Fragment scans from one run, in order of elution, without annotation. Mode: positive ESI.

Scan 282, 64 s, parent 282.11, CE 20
73.03 100
282.11 94

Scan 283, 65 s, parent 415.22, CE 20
119.09 100

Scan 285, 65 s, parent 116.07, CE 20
70.07 31
72.08 100

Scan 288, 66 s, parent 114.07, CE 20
70.07 81
114.07 100

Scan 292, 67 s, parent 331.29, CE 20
91.06 100
149.03 46

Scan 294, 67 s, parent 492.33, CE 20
475.30 100

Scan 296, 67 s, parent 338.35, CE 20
90.06 72
338.35 100

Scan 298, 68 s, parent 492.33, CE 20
363.18 58
364.18 18
419.24 57
475.31 100
476.31 30

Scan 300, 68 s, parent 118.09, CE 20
72.08 100

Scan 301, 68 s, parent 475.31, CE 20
363.18 100

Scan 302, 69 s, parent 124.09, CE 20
84.05 94
122.10 100

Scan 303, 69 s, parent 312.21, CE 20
91.06 100
149.03 21

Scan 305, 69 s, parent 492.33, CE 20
109.08 3
307.12 9
363.18 65
364.18 14
419.24 53
420.25 13
421.25 2
475.31 100
476.31 29
477.31 5
492.33 3

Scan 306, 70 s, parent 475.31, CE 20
363.18 100
419.24 53
475.30 82

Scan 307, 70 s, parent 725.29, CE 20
363.18 27
419.24 75
475.30 100
476.31 32

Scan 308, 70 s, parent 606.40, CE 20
132.11 100

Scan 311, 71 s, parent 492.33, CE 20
307.12 10
363.18 62
364.18 12
365.18 2
419.24 50
420.25 11
421.25 2
475.30 100
476.31 27
477.31 5
492.33 3

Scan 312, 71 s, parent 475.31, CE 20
307.12 48
363.18 100
364.18 17
419.24 62
420.25 21
475.31 62

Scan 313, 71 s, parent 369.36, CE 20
369.36 100

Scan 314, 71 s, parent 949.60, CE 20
419.24 18
473.97 8
475.31 100
476.31 38
949.60 43

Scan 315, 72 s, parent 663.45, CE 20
607.40 56
663.46 100

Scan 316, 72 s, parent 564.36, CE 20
90.06 64
419.24 51
475.31 100
564.35 47

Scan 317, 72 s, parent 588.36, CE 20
114.07 100
116.08 12
118.09 18
588.36 10

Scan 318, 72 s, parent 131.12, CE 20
86.10 100

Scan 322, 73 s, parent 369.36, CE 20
95.09 32
107.08 48
109.11 38
147.12 49
149.14 29
161.14 30
369.36 100

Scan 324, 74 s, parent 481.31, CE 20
463.29 100

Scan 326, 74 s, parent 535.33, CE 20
363.18 66
419.24 61
475.31 100
476.31 33

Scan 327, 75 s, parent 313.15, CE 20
91.06 100
149.03 64

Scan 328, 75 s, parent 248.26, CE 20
241.99 100

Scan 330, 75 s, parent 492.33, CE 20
307.12 8
363.18 66
364.18 16
419.24 55
420.25 15
475.31 100
476.31 29
477.31 6
492.33 3

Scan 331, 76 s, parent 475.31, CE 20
203.01 28
271.03 19
301.05 34
307.12 43
363.18 100
364.19 29
391.21 18
419.24 47
475.30 64

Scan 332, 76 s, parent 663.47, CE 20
551.33 54
607.41 79
663.46 100

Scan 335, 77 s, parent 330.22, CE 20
91.06 100

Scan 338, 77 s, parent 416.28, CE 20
107.07 63
119.09 67
319.29 100

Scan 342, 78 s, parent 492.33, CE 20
307.12 8
363.18 66
364.18 13
419.24 49
420.25 16
421.25 2
475.30 100
476.31 27
477.31 4
492.33 3

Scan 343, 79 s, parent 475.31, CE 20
203.01 100
271.03 48
301.05 84
302.05 23
307.12 29
363.18 64
364.18 18
419.24 43
475.30 32

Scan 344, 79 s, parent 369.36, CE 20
107.07 60
369.36 100

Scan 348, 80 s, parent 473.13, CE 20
203.01 66
221.09 13
271.03 58
301.04 100
302.05 14
307.12 17
363.18 43
419.24 21
439.08 16

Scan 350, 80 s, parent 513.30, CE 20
513.29 100

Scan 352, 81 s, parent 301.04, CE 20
203.01 100

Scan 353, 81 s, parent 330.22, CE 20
91.06 100

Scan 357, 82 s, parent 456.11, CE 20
203.01 100
405.07 84
423.08 78

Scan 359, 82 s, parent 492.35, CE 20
307.12 9
363.18 84
364.18 15
419.24 57
420.25 13
475.31 100
476.31 39
477.31 5
492.34 3

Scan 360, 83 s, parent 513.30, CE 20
513.30 100

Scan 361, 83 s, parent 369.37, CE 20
107.08 60
369.36 100

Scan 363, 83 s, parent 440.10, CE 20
203.01 100

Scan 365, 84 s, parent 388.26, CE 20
126.03 100

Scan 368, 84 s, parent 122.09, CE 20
122.10 100

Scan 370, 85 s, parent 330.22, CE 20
91.06 100

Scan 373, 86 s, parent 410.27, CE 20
155.02 100
393.25 86

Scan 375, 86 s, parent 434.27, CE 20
119.09 100
135.09 37
155.02 45
263.25 20
415.22 28
416.22 17

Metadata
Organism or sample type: Homo sapiens
Mass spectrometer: Bruker Impact II QqTOF
Preparation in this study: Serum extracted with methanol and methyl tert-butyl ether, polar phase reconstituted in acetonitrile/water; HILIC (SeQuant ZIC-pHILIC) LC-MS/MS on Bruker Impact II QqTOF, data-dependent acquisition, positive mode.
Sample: clinical group: compensated NAFLD-related cirrhosis; method: HILIC; SeQuant ZIC-pHILIC Column; Bruker Impact II QqTOF; material: serum; chromatography: HILIC; SeQuant ZIC-pHILIC Column
Study: Cirrhosis-related metabolomics study
